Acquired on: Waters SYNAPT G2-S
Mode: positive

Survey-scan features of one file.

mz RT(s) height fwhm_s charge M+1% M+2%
351.215 486 8.2e2 28 - - -
325.198 486 5.1e2 31 - - -
387.270 486 4.4e2 16 - - -
220.935 486 3.9e2 36 - - -
100.958 489 1.7e3 150 - - -
436.346 489 7.8e2 33 - - -
243.119 489 3.5e2 25 - - -
367.246 489 3.5e2 16 - - -
321.243 489 2.9e2 43 - - -
102.956 489 2.9e2 40 - - -
470.287 489 2.4e2 36 - - -
249.183 493 1.0e3 28 - - -
185.115 493 4.5e2 84 - - -
329.205 493 3.5e2 60 - - -
386.181 493 3.5e2 36 - - -
299.219 498 1.3e3 25 - - -
321.204 498 1.1e3 16 1 22 -
329.211 498 5.5e2 61 - - -
663.335 498 1.9e2 16 - - -
125.108 498 1.9e2 33 - - -
125.091 498 1.7e2 41 - - -
243.135 501 1.6e3 12 - - -
133.064 501 9.4e2 137 - - -
156.042 501 3.4e2 126 - - -
134.070 501 2.8e2 41 - - -
385.178 506 1.7e3 45 - - -
293.208 506 6.3e2 20 - - -
181.072 506 3.5e2 76 - - -
278.902 506 2.5e2 73 - - -
143.959 506 2.0e2 28 - - -
263.198 509 9.9e2 28 - - -
126.960 509 4.4e2 73 - - -
165.991 509 3.5e2 91 - - -
109.076 509 2.4e2 16 - - -
163.076 514 6.4e2 20 - - -
105.034 514 5.0e2 23 - - -
149.083 514 1.9e2 64 - - -
311.126 517 4.4e2 104 - - -
397.325 517 3.4e2 32 - - -
353.231 517 2.5e2 25 - - -
